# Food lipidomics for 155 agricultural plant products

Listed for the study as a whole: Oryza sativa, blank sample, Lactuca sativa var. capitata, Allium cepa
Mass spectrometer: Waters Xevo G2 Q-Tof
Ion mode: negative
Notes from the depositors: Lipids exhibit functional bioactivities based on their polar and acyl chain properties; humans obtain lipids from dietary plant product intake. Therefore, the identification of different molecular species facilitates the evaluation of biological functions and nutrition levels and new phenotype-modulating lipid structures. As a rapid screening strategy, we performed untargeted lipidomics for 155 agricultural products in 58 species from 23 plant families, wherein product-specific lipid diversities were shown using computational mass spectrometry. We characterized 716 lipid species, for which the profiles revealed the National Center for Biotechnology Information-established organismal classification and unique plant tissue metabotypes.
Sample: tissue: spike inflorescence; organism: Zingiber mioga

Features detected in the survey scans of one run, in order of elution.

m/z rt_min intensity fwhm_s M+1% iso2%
1138.7391 4.79 6.0e2 1 - -
1066.7183 4.79 3.6e2 3 - -
818.5796 4.80 1.0e3 2 - -
929.6296 4.80 7.5e2 5 44 63
1086.6795 4.80 6.2e2 4 - -
826.5625 4.80 5.3e2 5 - -
1052.6869 4.80 4.8e2 6 - -
1279.8359 4.80 4.6e2 4 - -
1063.7226 4.80 3.3e2 3 - -
1078.7714 4.81 5.2e2 2 - -
1590.2477 4.81 3.9e2 3 - -
928.6387 4.81 3.8e2 2 - -
158.9776 4.82 9.8e2 4 - -
956.6507 4.82 6.4e2 3 - -
1087.7475 4.82 3.8e2 6 - -
903.6562 4.82 3.0e2 7 - -
974.6234 4.83 7.8e2 5 58 -
698.4893 4.83 5.3e2 3 - -
857.6094 4.83 4.8e2 7 - -
1156.7490 4.83 3.1e2 3 - -
900.6637 4.83 2.8e2 3 - -
959.5970 4.83 8.8e2 6 - -
991.6942 4.83 7.1e2 5 71 -
1043.7369 4.83 3.4e2 3 - -
1487.1015 4.83 2.9e2 4 78 -
137.0107 4.83 2.8e2 4 - -
1076.7322 4.84 4.7e2 4 - -
1088.7434 4.84 3.7e2 3 - -
806.5733 4.84 3.3e2 3 - -
876.6536 4.84 8.6e2 3 - -
1100.7516 4.84 6.8e2 3 51 -
1267.7779 4.84 4.8e2 4 - -
191.0205 4.84 4.4e2 3 - -
1280.8299 4.84 3.1e2 4 - -
817.5622 4.84 3.1e2 2 - -
698.4758 4.85 8.6e2 5 - -
1055.7142 4.85 7.0e2 7 - -
1015.7156 4.85 5.1e2 4 - -
1063.7375 4.85 3.7e2 3 - -
674.4923 4.85 3.1e2 3 - -
886.6588 4.85 1.1e3 4 43 -
1137.7397 4.85 8.9e2 6 - -
827.5783 4.85 8.4e2 2 - -
142.8812 4.85 7.9e2 2 - -
158.9727 4.85 7.3e2 4 - -
1169.8115 4.85 6.5e2 2 44 -
670.4604 4.85 6.0e2 10 - -
1127.7082 4.85 4.3e2 3 - -
824.5401 4.85 3.7e2 5 - -
903.6389 4.85 2.9e2 5 - -
661.5081 4.86 9.5e2 4 19 -
1303.8146 4.86 8.4e2 6 - -
961.6142 4.86 4.8e2 2 - -
299.1983 4.86 4.0e2 4 - -
854.6173 4.86 3.4e2 3 - -
699.4949 4.86 7.4e2 11 - -
1044.7058 4.86 7.3e2 2 65 -
1059.7032 4.86 7.1e2 3 - -
1168.8062 4.86 5.1e2 4 - -
840.6595 4.86 3.9e2 2 - -
123.0601 4.86 2.7e2 2 - -
1017.6840 4.86 1.1e3 3 - -
1168.7847 4.86 9.5e2 3 71 -
1138.7479 4.86 8.4e2 4 - -
1054.7219 4.86 7.6e2 5 - -
1081.7358 4.86 6.9e2 3 - -
960.5936 4.86 6.6e2 6 - -
1057.6974 4.86 5.8e2 4 - -
985.6142 4.86 4.7e2 9 - -
806.5879 4.86 4.4e2 5 - -
322.7174 4.86 4.2e2 5 - -
954.6417 4.86 2.8e2 3 - -
992.7168 4.87 5.0e2 4 - -
121.0379 4.87 3.7e2 3 - -
1304.8306 4.87 1.1e3 5 - -
1075.7346 4.87 9.7e2 6 - -
1279.8183 4.87 5.8e2 4 - -
876.6256 4.87 5.6e2 4 - -
1070.7103 4.87 4.7e2 4 - -
710.5536 4.87 2.9e2 4 - -
1056.7179 4.88 9.3e2 7 - -
693.4530 4.88 9.0e2 9 - -
876.5546 4.88 6.0e2 4 - -
801.5457 4.88 3.4e2 4 - -
1059.7120 4.89 1.1e3 5 - -
1083.7220 4.89 5.4e2 5 - -
1129.7022 4.89 4.0e2 3 - -
1080.7184 4.89 3.4e2 2 - -
940.6210 4.89 2.8e2 6 - -
875.5945 4.90 7.6e2 3 - -
1087.7238 4.90 3.9e2 3 - -
1450.0952 4.90 3.5e2 4 - -
1053.7065 4.90 2.7e2 4 - -
1027.6763 4.91 7.2e2 4 - -
1041.7121 4.91 5.9e2 7 - -
1016.7334 4.91 4.4e2 4 - -
1076.7504 4.91 3.9e2 4 - -
1555.2354 4.91 2.8e2 3 - -
815.5827 4.92 3.9e2 5 - -
1086.7350 4.92 9.1e2 2 - -
1303.8355 4.92 6.9e2 3 - -
1066.7431 4.92 5.4e2 2 - -
603.5348 4.92 5.3e2 5 - -
1052.6988 4.92 4.5e2 6 - -
1068.7227 4.92 4.0e2 3 - -
1155.7403 4.92 3.9e2 4 - -
1047.7042 4.92 3.7e2 2 - -
852.5104 4.92 3.4e2 5 - -
606.5503 4.92 8.0e2 1 - -
652.5433 4.92 7.8e2 1 - -
669.5354 4.92 7.2e2 3 - -
671.5681 4.92 6.3e2 1 - -
1062.7276 4.93 8.8e2 9 - -
1082.7223 4.93 6.2e2 11 - -
1129.7263 4.93 5.5e2 7 - -
191.0215 4.93 4.3e2 5 - -
670.5554 4.93 2.7e2 3 - -
699.5036 4.93 7.1e2 5 - -
1128.7136 4.93 4.4e2 2 - -
822.5569 4.93 3.6e2 2 - -
144.9223 4.93 2.9e2 2 - -
821.5302 4.94 7.6e2 7 - -
693.4431 4.94 6.4e2 9 - -
698.4892 4.94 5.8e2 3 - -
1575.2417 4.94 3.4e2 3 - -
320.7197 4.94 3.1e2 8 - -
669.4456 4.94 9.0e2 2 - -
144.8803 4.94 5.0e2 7 - -
1087.7427 4.94 3.0e2 1 - -
655.5747 4.95 3.3e2 4 - -
493.4711 4.96 5.9e2 6 - -
910.6249 4.96 3.7e2 6 - -
1574.2660 4.96 3.7e2 3 - -
914.5801 4.98 4.2e2 4 - -
494.4679 4.98 3.1e2 5 - -
1063.7211 4.98 3.0e2 5 - -
886.5807 4.98 2.9e2 5 - -
1017.7166 5.01 7.6e2 7 - -
1054.7404 5.01 6.6e2 6 79 -
803.5713 5.01 6.2e2 6 - -
1066.7295 5.01 3.6e2 7 - -
148.0535 5.01 3.3e2 6 - -
959.6064 5.03 6.2e2 5 - -
1278.8031 5.03 3.1e2 10 - -
1041.7129 5.04 8.6e2 2 - -
867.6403 5.04 6.2e2 5 - -
696.4785 5.04 6.0e2 8 - -
1052.7159 5.04 5.3e2 3 - -
1081.7549 5.04 4.9e2 3 - -
1023.7169 5.05 5.7e2 9 - -
1114.6373 5.05 4.2e2 3 - -
1296.8011 5.05 3.9e2 2 - -
926.6233 5.06 7.4e2 5 80 -
322.7180 5.06 7.1e2 3 - -
770.4693 5.06 5.6e2 5 - -
1012.6995 5.06 5.0e2 8 - -
1064.7289 5.06 4.3e2 4 - -
737.5781 5.06 4.0e2 3 - -
1270.8102 5.06 3.6e2 3 - -
734.4514 5.06 2.8e2 3 - -
1028.7050 5.07 7.7e2 10 - -
485.2882 5.07 5.6e2 4 - -
1129.7453 5.07 2.7e2 4 - -
1297.8138 5.08 5.8e2 2 - -
915.5948 5.08 4.4e2 12 - -
1056.7358 5.09 1.1e3 8 54 -
637.5132 5.09 1.1e3 4 - -
828.5720 5.09 1.0e3 3 - -
1102.7799 5.09 7.0e2 7 70 -
822.5489 5.09 6.7e2 4 - -
1269.8106 5.09 5.7e2 5 - -
1072.7296 5.09 3.6e2 4 - -
800.5465 5.09 2.7e2 10 - -
1059.7144 5.10 1.1e3 4 - -
698.4787 5.10 5.2e2 5 - -
968.6735 5.10 3.5e2 5 - -
1112.7744 5.10 3.2e2 4 - -
916.6129 5.10 5.2e2 3 - -
630.5573 5.10 4.8e2 5 - -
1270.7908 5.10 4.4e2 2 87 70
694.4664 5.10 3.0e2 3 - -
790.6353 5.11 9.0e2 6 57 -
317.2097 5.11 4.8e2 4 - -
770.9593 5.11 2.8e2 5 - -
833.6169 5.12 4.5e2 7 - -
831.5947 5.12 4.3e2 5 - -
1068.7419 5.12 2.8e2 9 - -
1061.7207 5.12 2.8e2 3 - -
699.4926 5.13 1.1e3 15 - -
696.4669 5.13 9.6e2 9 - -
802.5662 5.13 7.3e2 9 - -
1084.7152 5.13 6.9e2 4 - -
1055.7364 5.14 5.8e2 6 - -
723.5367 5.14 5.3e2 5 - -
1089.7500 5.14 4.2e2 7 - -
1559.9463 5.14 3.8e2 6 - -
1022.7022 5.16 1.1e3 4 - -
1306.8453 5.16 3.8e2 9 - -
900.5993 5.16 2.8e2 3 - -
158.9735 5.16 9.8e2 9 - -
611.5661 5.16 7.3e2 4 - -
1080.7546 5.16 7.1e2 13 - -
1270.8142 5.16 6.9e2 5 - -
320.7167 5.16 4.1e2 9 - -
322.7109 5.16 3.7e2 3 - -
136.0520 5.16 3.6e2 7 - -
636.5531 5.17 5.2e2 7 - -
1029.7282 5.17 5.2e2 12 - -
191.0166 5.17 2.8e2 12 - -
844.6522 5.17 2.7e2 5 - -
858.6314 5.18 8.2e2 5 - -
1054.7521 5.18 4.2e2 9 - -
715.5829 5.18 3.8e2 5 - -
1064.7282 5.19 1.1e3 2 53 -
299.1995 5.19 5.8e2 13 - -
848.6256 5.19 5.3e2 2 - -
698.5896 5.20 1.0e3 6 38 -
810.6521 5.20 8.3e2 4 34 -
873.6379 5.20 5.4e2 6 - -
972.7079 5.20 5.2e2 3 - -
652.5961 5.21 7.0e2 5 - -
1104.7873 5.21 4.0e2 4 - -
674.4886 5.21 3.4e2 5 - -
770.9717 5.22 4.6e2 10 - -
954.5386 5.22 3.9e2 5 - -
823.5533 5.22 3.7e2 6 - -
144.8821 5.22 2.8e2 10 - -
322.7145 5.23 6.1e2 10 - -
1081.7635 5.23 4.3e2 10 - -
698.4898 5.25 4.3e2 8 - -
956.6670 5.27 9.2e2 6 - -
1020.5290 5.27 8.1e2 6 - -
929.7094 5.27 7.4e2 6 - -
485.2814 5.27 5.0e2 13 - -
961.6099 5.31 1.0e3 8 - -
932.6910 5.31 6.4e2 7 - -
694.4556 5.31 4.9e2 9 - -
1000.6799 5.31 4.9e2 6 - -
770.4649 5.33 3.9e2 11 - -
982.6982 5.33 3.3e2 7 - -
868.6809 5.34 7.1e2 6 - -
1045.7189 5.35 5.8e2 7 - -
963.6273 5.35 5.0e2 9 65 -
317.2138 5.35 4.8e2 11 - -
142.8822 5.35 4.6e2 13 - -
771.4838 5.35 3.7e2 7 - -
1026.6767 5.35 3.3e2 2 - -
988.6268 5.35 2.9e2 2 - -
823.5509 5.36 8.7e2 4 - -
1167.8190 5.36 5.3e2 4 - -
1102.7702 5.36 5.1e2 9 52 -
1543.9545 5.36 5.0e2 4 - -
825.5745 5.36 4.7e2 3 - -
1024.7185 5.36 4.1e2 8 - -
144.8781 5.36 4.4e2 1 - -
802.5721 5.37 6.9e2 11 - -
881.6404 5.37 4.1e2 2 - -
1131.7729 5.37 3.3e2 6 - -
1064.7218 5.37 3.3e2 2 - -
1281.8493 5.37 8.8e2 3 - -
1283.8624 5.37 5.3e2 3 - -
320.7191 5.37 5.0e2 3 - -
931.6883 5.37 4.6e2 4 - -
1015.7214 5.37 3.8e2 2 - -
1080.7553 5.37 3.2e2 9 - -
797.5339 5.37 3.0e2 4 - -
699.4922 5.38 9.4e2 3 - -
823.5686 5.38 8.0e2 5 - -
1045.7069 5.38 6.6e2 4 - -
1305.8413 5.38 3.4e2 3 - -
690.5746 5.38 2.6e2 2 - -
1017.7468 5.38 5.6e2 8 32 -
814.6094 5.38 5.4e2 2 - -
1271.8113 5.38 4.3e2 2 - -
961.6275 5.38 3.1e2 2 - -
1048.7439 5.38 2.8e2 5 - -
1282.8522 5.38 1.0e3 2 - -
696.4663 5.38 8.3e2 9 - -
698.4806 5.38 6.7e2 3 - -
631.5674 5.38 5.6e2 3 - -
1058.7529 5.38 5.0e2 2 - -
831.5926 5.38 3.1e2 3 - -
503.4496 5.38 2.9e2 4 - -
1060.7078 5.38 2.8e2 2 - -
158.9734 5.39 8.6e2 3 - -
703.6116 5.39 4.5e2 4 - -
1082.7576 5.39 4.0e2 3 - -
824.5564 5.41 8.1e2 12 - -
1026.7042 5.41 3.3e2 3 - -
699.5981 5.42 6.5e2 3 - -
674.5709 5.42 5.4e2 2 - -
796.5856 5.42 4.9e2 6 - -
191.0194 5.42 4.1e2 6 - -
1058.7760 5.44 7.5e2 6 - -
144.8832 5.44 4.5e2 7 - -
700.5873 5.44 2.8e2 6 - -
909.6975 5.46 4.2e2 4 - -
803.5753 5.46 3.0e2 11 - -
1066.7457 5.48 1.1e3 10 72 -
158.9765 5.48 9.3e2 8 - -
802.5536 5.48 3.8e2 7 - -
831.6027 5.48 3.1e2 5 - -
1094.7011 5.49 7.2e2 6 - -
1096.6416 5.49 4.4e2 8 - -
559.4741 5.50 9.1e2 4 - -
121.0413 5.50 3.9e2 17 - -
1026.7151 5.51 3.8e2 4 - -
989.6376 5.51 3.3e2 4 - -
867.6349 5.52 8.6e2 7 46 -
1016.6755 5.52 8.1e2 4 - -
1307.8662 5.52 5.4e2 9 - -
928.7129 5.52 4.8e2 6 - -
485.2831 5.52 4.0e2 3 - -
954.6443 5.53 9.1e2 6 70 -
1064.6955 5.53 3.7e2 9 - -
1018.6903 5.53 3.4e2 4 53 -
1072.7344 5.53 2.8e2 3 - -
954.6641 5.54 8.5e2 5 - -
696.4782 5.54 6.9e2 2 - -
1028.7341 5.54 5.3e2 8 - -
920.6884 5.54 9.2e2 4 - -
1068.7499 5.54 6.6e2 8 - -
658.5963 5.54 5.8e2 4 - -
945.6879 5.55 5.1e2 9 - -
970.6909 5.55 3.9e2 5 - -
1023.7221 5.56 9.3e2 5 - -
1016.6549 5.56 7.9e2 5 - -
918.6899 5.56 5.1e2 3 - -
928.7019 5.56 5.0e2 3 - -
872.6490 5.56 3.2e2 5 - -
804.5706 5.57 3.9e2 4 - -
317.2115 5.57 3.5e2 4 - -
696.4645 5.58 7.3e2 3 - -
800.5735 5.58 5.1e2 5 - -
320.7211 5.58 4.7e2 4 - -
532.4497 5.58 4.2e2 3 - -
1170.8566 5.58 3.5e2 6 - -
1281.8565 5.60 2.9e2 5 117 -
740.6229 5.60 2.9e2 3 - -
1054.7506 5.61 1.0e3 5 56 -
802.5693 5.61 5.4e2 6 - -
1006.7147 5.61 4.5e2 2 - -
101.9296 5.61 3.8e2 5 - -
799.5817 5.61 1.0e3 5 - -
1151.8368 5.61 9.6e2 5 - -
674.5873 5.61 6.6e2 4 - -
1057.7667 5.61 5.0e2 2 59 -
828.6089 5.61 2.8e2 4 - -
430.6251 5.61 2.7e2 2 - -
638.6029 5.62 1.0e3 5 - -
702.6101 5.62 4.6e2 3 - -
714.6302 5.62 4.2e2 1 - -
816.6208 5.62 3.7e2 4 - -
855.6683 5.62 3.0e2 2 - -
197.8091 5.62 2.9e2 6 - -
832.6098 5.62 2.6e2 3 - -
675.5871 5.62 5.1e2 2 - -
888.6823 5.62 4.8e2 3 - -
747.5585 5.62 4.4e2 4 - -
946.6858 5.62 3.9e2 3 - -
1171.8375 5.62 2.9e2 4 - -
1184.7719 5.62 9.9e2 4 - -
798.5984 5.62 6.6e2 8 - -
1081.7693 5.62 5.5e2 3 - -
1068.7636 5.62 3.7e2 2 - -
886.6524 5.62 3.6e2 1 - -
676.5778 5.62 3.5e2 2 - -
701.6017 5.63 9.4e2 2 - -
693.4557 5.63 5.3e2 7 - -
1040.7474 5.63 4.0e2 1 - -
704.5986 5.63 3.8e2 2 - -
299.2009 5.63 8.6e2 5 - -
561.4968 5.63 7.7e2 3 - -
1185.8034 5.63 6.4e2 10 - -
1080.7700 5.64 5.5e2 4 - -
831.5815 5.64 4.0e2 2 - -
898.6425 5.64 3.6e2 2 - -
601.5311 5.64 5.9e2 4 - -
1152.8324 5.64 4.4e2 7 - -
1126.7999 5.64 4.3e2 12 - -
144.8840 5.64 3.4e2 4 - -
670.4563 5.64 3.2e2 9 - -
1056.7639 5.65 1.1e3 3 - -
109.0394 5.65 1.1e3 5 - -
830.5896 5.65 4.1e2 5 - -
1312.9085 5.65 2.8e2 12 - -
800.5661 5.66 6.4e2 4 - -
1048.7364 5.66 3.5e2 6 - -
651.6206 5.66 3.3e2 4 - -
710.6367 5.66 2.8e2 5 - -
1176.8278 5.67 4.1e2 5 - -
874.6555 5.67 8.6e2 5 - -
811.6020 5.67 4.1e2 3 - -
771.6146 5.67 3.6e2 3 - -
770.6232 5.68 1.1e3 4 - -
778.5847 5.68 8.2e2 4 37 -
713.6101 5.68 7.3e2 5 - -
650.6094 5.68 6.4e2 3 - -
902.6740 5.68 5.0e2 2 - -
1171.8447 5.68 4.6e2 7 - -
